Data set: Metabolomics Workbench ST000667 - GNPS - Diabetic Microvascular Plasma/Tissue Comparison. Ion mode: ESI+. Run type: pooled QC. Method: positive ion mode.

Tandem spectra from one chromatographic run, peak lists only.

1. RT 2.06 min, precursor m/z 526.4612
>40%:
327.2023
10-40%:
89.0615,133.0868,177.1129,509.4055
<10%:
221.1390,239.1494,283.1754,453.1236,509.1849,524.7461

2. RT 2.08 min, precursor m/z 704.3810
>40%:
510.3565
10-40%:
184.0729,704.3888
<10%:
195.0370,492.3492

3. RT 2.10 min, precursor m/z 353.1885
>40%:
353.1885
10-40%:
83.0510,336.2986
<10%:
55.0567,57.0718,67.0581,79.0533,81.0715,82.0772,95.0864,119.0912,129.0744,135.1153,137.1313,146.8743,147.0804,147.1201,148.8881,159.0211,161.1362,162.1346,166.1627,211.0515,215.0847,223.0521,223.1686,227.0780,232.9792,250.9960,293.0052,297.1279,308.3091,311.0228,318.2856,323.1839,335.2989

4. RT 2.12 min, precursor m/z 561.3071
>40%:
561.3041
10-40%:
59.0636
<10%:
119.0877,281.2440,337.2332,501.0562,501.0778

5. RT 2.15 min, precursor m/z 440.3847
>40%:
240.1518,241.1539,423.3583,440.3844
10-40%:
133.0860,239.1499
<10%:
89.0611,90.0651,91.0635,134.0906,135.0912,152.1000,177.1133,178.1152,179.1164,195.1210,197.1339,223.1405,279.2240,319.1929,320.1910,320.2097,369.3084,377.3417,387.3157,387.3340,404.3148,404.3673,405.3268,405.3442,422.3567

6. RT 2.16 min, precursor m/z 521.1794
>40%:
59.0637,504.2592,521.1839
10-40%:
259.0034,259.0199,313.1288,465.1655,465.1940
<10%:
195.0371,213.0535,229.0014,314.1222,434.1649,447.1886,448.2009,460.9331,468.3834,503.2661

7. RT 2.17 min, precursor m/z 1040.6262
>40%:
510.3568
10-40%:
508.3769,509.3797,533.2818,1040.6327
<10%:
492.3452,531.2772,532.2769,534.2857,535.2799,546.3603,549.3008,550.3051,551.3099,552.3189,927.2171,928.2209,928.2553,984.2941

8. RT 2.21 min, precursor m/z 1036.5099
>40%:
531.2728,548.2987
10-40%:
1036.5065
<10%:
119.0855,307.1171,397.1997,411.1790,547.2663

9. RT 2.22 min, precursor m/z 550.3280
>40%:
533.2815
10-40%:
119.0865,120.0896
<10%:
121.0922,133.0654,134.0680,263.1277,264.1313,265.1340,308.1221,309.1226,398.2040,399.2088,412.1855,413.1864,490.2251,532.2766

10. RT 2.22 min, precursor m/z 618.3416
>40%:
531.2719,618.3392
10-40%:
88.0772,119.0861,397.1937,559.1571
<10%:
88.0933,133.0689,263.1246,428.7635,472.2334,558.3796,616.1971

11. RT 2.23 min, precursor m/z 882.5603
>40%:
377.3263,394.3526
10-40%:
195.1229,882.5594
<10%:
133.0865,531.2675,532.2816,533.2808,550.3049

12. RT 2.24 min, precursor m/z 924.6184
>40%:
377.3257,394.3529
10-40%:
195.1225,924.6182
<10%:
531.2687

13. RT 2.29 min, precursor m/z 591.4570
>40%:
591.4575
10-40%:
59.0630
<10%:
60.0661,289.1449,311.2175,337.2365,339.2517,355.2829,419.3524,531.1671,531.3878,533.3536,556.4425,573.4312,573.4584,574.4498

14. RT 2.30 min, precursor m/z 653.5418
>40%:
653.5437
10-40%:
59.0623,552.4388
<10%:
123.0911,295.1954,296.1964,313.2054,314.2047,336.9711,355.2188,459.3386,473.1624,491.1362,513.3168,533.1834,533.3583,551.1989,551.2169,551.4336,570.4478,573.4157,593.1978,593.2147,593.3205,593.3766,593.4042,594.4617,600.4243,611.4252,611.4989,612.4613,616.1675,633.4230,635.4159,651.4295,651.5065

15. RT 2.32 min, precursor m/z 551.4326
>40%:
295.1949,534.2891,551.4316
10-40%:
119.0855,120.0901,184.0743,237.1634,238.1642,313.2068,487.2785,522.2641
<10%:
59.0620,104.1061,133.0637,133.0757,134.0694,235.1456,236.1504,264.1346,279.1259,309.1306,310.1390,341.3025,355.2837,357.2841,398.2078,413.1768,413.2083,414.1983,439.1562,491.2192,506.3451,506.3718,507.3691,516.4136,533.2925

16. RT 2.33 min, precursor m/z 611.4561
>40%:
295.1944,313.2073,551.4328,576.4705,594.4772
10-40%:
279.2257,280.2350,355.2172,558.4632,569.4436
<10%:
184.0718,277.2193,278.2188,279.2371,295.2326,298.2484,315.2498,316.2550,331.2110,403.3541,404.3651,448.3515,462.3641,464.3783,476.3840,489.2218,490.2140,490.2390,491.2188,491.2436,511.7867,524.3586,524.3785,575.4604,593.4778,594.5000

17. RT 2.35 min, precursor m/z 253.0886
>40%:
116.9684,195.0368
10-40%:
59.0634
<10%:
88.9375,114.9547,134.9790,152.9867,253.0899

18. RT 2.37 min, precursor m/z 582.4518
>40%:
524.3698
10-40%:
184.0737
<10%:
104.1081,506.3598

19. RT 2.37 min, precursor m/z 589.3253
>40%:
589.3224
10-40%:
59.0630
<10%:
395.0775,524.3784,531.2721,587.5117

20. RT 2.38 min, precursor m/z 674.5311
>40%:
546.3485,614.1815,616.1745,674.5298
10-40%:
184.0732
<10%:
89.0624,104.1069,133.0870,383.2049,401.2137,459.2833,460.2930,461.2932,469.3490,483.3706,487.2784,506.3572,524.3737,557.1608,614.3338,614.4205,639.4396,657.4745,657.5093

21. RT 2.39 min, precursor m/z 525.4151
>40%:
184.0742,185.0773,507.3643
10-40%:
104.1090,105.1121,125.0010,342.3096
<10%:
60.0838,86.0982,87.1013,166.0629,258.1110,259.1166,341.3062,448.2906,523.6913

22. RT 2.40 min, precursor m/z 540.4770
>40%:
327.2032
10-40%:
89.0616,133.0870,177.1131,523.4202
<10%:
221.1382,239.1489,283.1766,505.4258

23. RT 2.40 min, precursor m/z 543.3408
>40%:
543.3456
10-40%:
506.3605
<10%:
86.0985,104.1085,162.9487,163.0151,184.0715,192.9563,240.1019,316.9579,323.2234,329.2115,341.3053,373.1980,447.2149,447.2249,447.2831,459.2204,477.2305,503.2464,504.7964,506.2990,513.8058,541.6003

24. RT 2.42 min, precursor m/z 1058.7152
>40%:
1047.7356,1058.7172
10-40%:
524.3707,546.3506
<10%:
487.2772,506.3546,525.3759,526.3738,538.3852,627.4653

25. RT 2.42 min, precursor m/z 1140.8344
>40%:
546.3538,1140.8367
<10%:
487.2782,547.3575,1069.7355

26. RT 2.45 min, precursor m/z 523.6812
>40%:
59.0632,184.0737,403.2132,506.3605
10-40%:
104.1082,235.1493,331.1461,469.4051,505.4275
<10%:
86.0971,125.0004,185.0757,220.1258,223.1476,258.1138,327.2034,341.3055,421.2268,441.7737,463.2271,465.2347,481.2220,487.4148,505.3504,506.4051

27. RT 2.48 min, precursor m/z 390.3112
>40%:
319.2998,336.3264,390.3132
10-40%:
116.9682,195.0354,196.0391,301.2910,354.3386,372.0598,372.3016
<10%:
69.0719,81.0715,83.0859,95.0870,97.1013,109.1017,111.1183,117.9721,119.0849,121.1015,123.1172,133.1014,135.1169,137.1330,147.1184,149.1328,151.1492,156.1373,161.1335,175.1495,254.2475,337.3118,349.1710,355.0727,355.2890,355.3127

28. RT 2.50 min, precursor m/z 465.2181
>40%:
220.1241,235.1477,331.1457
10-40%:
223.1483,237.1639,465.2220
<10%:
119.0856,131.0849,147.0784,197.0718,205.1001,208.1225,209.1287,222.1388,225.0673,236.1565,251.1408,281.1063,299.1246,313.1357,361.2015,404.2129,405.2162,405.2328

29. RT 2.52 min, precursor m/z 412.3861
>40%:
376.3184
10-40%:
217.0201,218.0206
<10%:
59.0632,377.3502

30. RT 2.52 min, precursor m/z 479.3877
>40%:
321.2132,339.2157,419.1526,419.1866
10-40%:
133.0858,177.1116,195.0373,281.0604,283.1729,314.9898,341.2646
<10%:
59.0619,59.0689,131.0869,279.2290,336.3205

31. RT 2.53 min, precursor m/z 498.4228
>40%:
498.4255
10-40%:
283.1765,284.1782,285.1810,481.3996
<10%:
89.0613,90.0657,91.0665,133.0865,134.0904,135.0924,177.1122,178.1163,179.1187,195.1238,222.1468,240.1576,241.1522,285.8380,372.9683,438.2493,438.2926,445.3617,480.4102

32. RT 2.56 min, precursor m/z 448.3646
>40%:
59.0625,448.3621
10-40%:
195.0363,196.0395,253.0896,254.0970,388.2480,413.2867
<10%:
196.0267,254.1272,322.1865,390.0567,431.3189

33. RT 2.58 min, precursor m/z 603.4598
>40%:
321.2096,603.4617
10-40%:
339.2191,483.2103
<10%:
59.0627,116.9650,195.0391,320.2010,323.2750,395.1771,437.1896,543.2333,543.2574,568.3810,585.5167

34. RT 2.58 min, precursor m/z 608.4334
>40%:
550.3862
10-40%:
184.0746,196.0348,414.3219,497.0676,573.4511,591.4719,608.4293
<10%:
161.0970,177.1251,279.2371,299.0654,419.3507,473.2910,532.3450,532.3760,548.3591,550.4196,573.4291,591.3348,591.3589,591.4986

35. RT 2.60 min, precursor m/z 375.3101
>40%:
314.9899,315.2295,357.3022
10-40%:
256.9633,375.3093
<10%:
59.0623,71.0543,71.0864,95.0870,119.0760,137.0830,195.0358

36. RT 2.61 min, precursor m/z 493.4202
>40%:
493.4173
10-40%:
59.0637,420.2533
<10%:
59.0890,161.0972,195.0419,217.0155,238.9962,251.0497,252.0448,299.1090,307.1072,308.1125,313.1985,335.1306,363.1681,364.1754,364.1868,373.0033,373.2336,377.0894,398.0858,413.3146,419.2521,420.2269,422.3557,433.1495,434.4973,457.3554,457.3720,458.3686,476.2908,476.3134

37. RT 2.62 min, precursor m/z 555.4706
>40%:
372.1022,495.1681,497.2763
10-40%:
59.0652,224.0700,281.0546,355.0776,356.0649,371.1086,378.0917,391.2132
<10%:
59.0601,178.1289,207.0248,349.1983,356.0769

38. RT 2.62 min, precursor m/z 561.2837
>40%:
561.2828
10-40%:
59.0640,520.1747
<10%:
59.0692,195.0340,441.1727,501.1659

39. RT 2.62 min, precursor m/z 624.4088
>40%:
624.4147
10-40%:
59.0617
<10%:
259.0268,561.5007,564.2681,607.4980

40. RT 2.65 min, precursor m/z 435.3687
>40%:
239.1508,314.9849,336.1965,417.3404
10-40%:
221.1481,314.9744
